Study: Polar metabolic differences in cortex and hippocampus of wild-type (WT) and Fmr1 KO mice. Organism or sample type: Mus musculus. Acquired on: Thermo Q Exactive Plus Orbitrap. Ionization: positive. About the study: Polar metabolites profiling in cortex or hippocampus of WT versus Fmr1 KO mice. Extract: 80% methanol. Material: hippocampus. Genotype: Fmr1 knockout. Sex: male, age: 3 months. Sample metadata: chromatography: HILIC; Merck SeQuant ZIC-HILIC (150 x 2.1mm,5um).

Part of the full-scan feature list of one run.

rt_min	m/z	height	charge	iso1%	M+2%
1.82	195.138	3.2e5	-	-	-
1.82	195.102	2.8e5	-	-	-
1.82	244.227	2.8e5	-	-	-
1.82	116.053	2.3e5	-	-	-
1.82	272.222	2.2e5	-	-	-
1.82	191.143	2.1e5	-	-	-
1.82	295.226	2.0e5	-	-	-
1.82	309.228	1.7e5	-	-	-
1.82	621.303	1.6e5	-	-	-
1.82	331.204	1.5e5	-	-	-
1.82	320.207	1.1e5	-	-	-
1.82	221.153	1.1e5	-	-	-
1.82	217.107	1.1e5	-	-	-
1.82	193.159	1.1e5	-	-	-
1.82	147.117	1.1e5	-	-	-
1.82	283.190	1.1e5	-	-	-
1.82	237.185	1.0e5	-	-	-
1.82	157.086	9.4e4	-	-	-
1.82	214.180	9.4e4	-	-	-
1.82	249.185	9.0e4	-	-	-
1.82	332.207	7.8e4	-	-	-
1.82	573.303	6.2e4	-	-	-
1.84	228.196	4.7e5	1	16	-
1.84	233.117	3.5e5	-	-	-
1.84	111.081	3.0e5	-	-	-
1.84	230.248	2.8e5	-	-	-
1.84	254.211	2.6e5	-	-	-
1.84	149.096	2.1e5	-	-	-
1.84	201.127	1.8e5	-	-	-
1.84	544.339	1.8e5	-	-	-
1.84	167.070	1.8e5	-	-	-
1.84	520.313	1.7e5	-	-	-
1.84	209.154	1.6e5	-	-	-
1.84	167.107	1.6e5	-	-	-
1.84	398.290	1.5e5	-	-	-
1.84	225.148	1.5e5	-	-	-
1.84	235.169	1.3e5	-	-	-
1.84	400.342	1.2e5	-	-	-
1.84	239.164	1.1e5	-	-	-
1.84	221.117	1.0e5	-	-	-
1.84	313.237	1.0e5	-	-	-
1.84	200.165	9.5e4	-	-	-
1.84	274.165	9.3e4	-	-	-
1.84	207.123	9.2e4	-	-	-
1.84	85.065	8.2e4	-	-	-
1.84	285.169	7.7e4	-	-	-
1.84	596.355	6.1e4	-	-	-
1.87	97.065	4.8e5	-	-	-
1.87	525.374	2.8e5	-	-	-
1.87	230.211	2.6e5	-	-	-
1.87	107.049	2.6e5	-	-	-
1.87	408.162	2.3e5	-	-	-
1.87	139.112	2.2e5	-	-	-
1.87	149.060	1.9e5	-	-	-
1.87	235.133	1.7e5	-	-	-
1.87	193.122	1.7e5	-	-	-
1.87	468.308	1.7e5	-	-	-
1.87	105.070	1.6e5	-	-	-
1.87	205.122	1.5e5	-	-	-
1.87	372.310	1.5e5	-	-	-
1.87	179.143	1.4e5	-	-	-
1.87	149.133	1.3e5	-	-	-
1.87	342.248	1.3e5	-	-	-
1.87	127.075	1.1e5	-	-	-
1.87	151.148	1.0e5	-	-	-
1.87	212.201	9.5e4	-	-	-
1.87	211.169	9.0e4	-	-	-
1.87	520.339	8.1e4	-	-	-
1.87	935.012	7.8e4	-	-	-
1.87	242.175	7.2e4	-	-	-
1.89	95.086	3.6e5	-	-	-
1.89	251.128	3.2e5	-	-	-
1.89	115.076	2.8e5	-	-	-
1.89	281.196	2.3e5	-	-	-
1.89	237.148	2.3e5	-	-	-
1.89	137.096	2.3e5	-	-	-
1.89	179.107	2.1e5	-	-	-
1.89	99.044	1.9e5	-	-	-
1.89	251.185	1.8e5	-	-	-
1.89	171.102	1.7e5	-	-	-
1.89	204.105	1.7e5	-	-	-
1.89	125.096	1.5e5	-	-	-
1.89	219.138	1.5e5	-	-	-
1.89	217.122	1.5e5	-	-	-
1.89	135.117	1.5e5	-	-	-
1.89	207.138	1.4e5	-	-	-
1.89	251.164	1.3e5	-	-	-
1.89	336.201	1.2e5	-	-	-
1.89	223.096	9.8e4	-	-	-
1.89	159.117	8.6e4	-	-	-
1.89	372.260	8.1e4	-	-	-
1.89	249.148	7.9e4	-	-	-
1.89	117.070	7.8e4	-	-	-
1.89	203.107	7.6e4	-	-	-
1.89	292.175	6.6e4	-	-	-
1.91	319.227	3.9e5	-	-	-
1.91	109.101	3.5e5	-	-	-
1.91	121.101	3.2e5	-	-	-
1.91	240.232	3.2e5	-	-	-
1.91	169.086	3.0e5	-	-	-
1.91	301.216	3.0e5	-	-	-
1.91	101.060	2.9e5	-	-	-
1.91	168.069	2.3e5	-	-	-
1.91	216.196	2.1e5	-	-	-
1.91	141.091	2.1e5	-	-	-
1.91	155.107	2.0e5	-	-	-
1.91	107.086	1.8e5	-	-	-
1.91	494.324	1.8e5	-	-	-
1.91	139.075	1.7e5	-	-	-
1.91	165.091	1.7e5	-	-	-
1.91	311.206	1.7e5	-	-	-
1.91	177.127	1.6e5	-	-	-
1.91	81.070	1.6e5	-	-	-
1.91	267.195	1.6e5	-	-	-
1.91	181.122	1.5e5	-	-	-
1.91	432.280	1.5e5	-	-	-
1.91	172.169	1.4e5	-	-	-
1.91	99.081	1.4e5	-	-	-
1.91	261.127	1.4e5	-	-	-
1.91	316.265	1.2e5	-	-	-
1.91	223.133	1.2e5	-	-	-
1.91	125.060	1.2e5	-	-	-
1.91	267.159	1.0e5	-	-	-
1.91	424.215	1.0e5	-	-	-
1.91	129.102	9.4e4	-	-	-
1.91	185.117	9.1e4	-	-	-
1.91	333.206	8.4e4	-	-	-
1.91	169.122	8.3e4	-	-	-
1.91	324.202	8.0e4	-	-	-
1.91	246.170	7.7e4	-	-	-
1.91	158.082	7.0e4	-	-	-
1.94	344.279	5.5e5	1	20	-
1.94	267.180	5.1e5	-	-	-
1.94	111.092	4.1e5	-	-	-
1.94	337.237	3.3e5	-	-	-
1.94	278.038	2.4e5	-	-	-
1.94	328.233	2.3e5	-	-	-
1.94	105.954	2.3e5	-	-	-
1.94	330.227	1.9e5	-	-	-
1.94	274.274	1.9e5	-	-	-
1.94	153.091	1.9e5	-	-	-
1.94	211.133	1.8e5	-	-	-
1.94	109.065	1.7e5	-	-	-
1.94	370.295	1.7e5	-	-	-
1.94	114.128	1.6e5	-	-	-
1.94	237.170	1.5e5	-	-	-
1.94	73.077	1.4e5	-	-	-
1.94	265.216	1.3e5	-	-	-
1.94	115.087	1.3e5	-	-	-
1.94	213.148	1.2e5	-	-	-
1.94	93.070	1.2e5	-	-	-
1.94	240.196	1.1e5	-	-	-
1.94	371.326	1.1e5	-	-	-
1.94	241.180	1.0e5	-	-	-
1.94	352.233	9.7e4	-	-	-
1.94	99.092	9.3e4	-	-	-
1.94	165.127	9.3e4	-	-	-
1.94	284.207	9.0e4	-	-	-
1.94	342.264	8.5e4	-	-	-
1.94	191.107	8.4e4	-	-	-
1.94	180.102	7.6e4	-	-	-
1.94	129.091	7.5e4	-	-	-
1.94	124.059	7.0e4	-	-	-
1.94	280.096	6.7e4	-	-	-
1.94	358.243	6.4e4	-	-	-
1.94	124.087	6.3e4	-	-	-
1.96	198.185	5.6e5	-	-	-
1.96	118.065	3.1e5	-	-	-
1.96	388.254	2.5e5	-	-	-
1.96	183.102	1.9e5	-	-	-
1.96	684.273	1.8e5	-	-	-
1.96	257.222	1.6e5	-	-	-
1.96	423.288	1.5e5	-	-	-
1.96	304.248	1.3e5	-	-	-
1.96	131.070	1.1e5	-	-	-
1.96	197.117	1.0e5	-	-	-
1.96	229.143	1.0e5	-	-	-
1.96	147.065	7.7e4	-	-	-
1.96	400.244	6.6e4	-	-	-
1.96	113.096	6.2e4	-	-	-
1.99	180.175	5.2e5	-	-	-
1.99	223.154	5.2e5	-	-	-
1.99	208.170	3.5e5	-	-	-
1.99	279.170	2.7e5	-	-	-
1.99	163.148	2.1e5	-	-	-
1.99	314.217	1.9e5	-	-	-
1.99	297.191	1.7e5	-	-	-
1.99	172.133	1.7e5	-	-	-
1.99	181.159	1.6e5	-	-	-
1.99	227.164	1.3e5	-	-	-
1.99	209.117	1.2e5	-	-	-
1.99	193.144	1.1e5	-	-	-
1.99	124.112	9.3e4	-	-	-
1.99	265.143	8.3e4	-	-	-
1.99	301.285	8.1e4	-	-	-
1.99	328.248	7.0e4	-	-	-
2.01	253.164	4.5e5	-	-	-
2.01	344.228	4.1e5	-	-	-
2.01	156.138	3.8e5	-	-	-
2.01	353.232	3.3e5	-	-	-
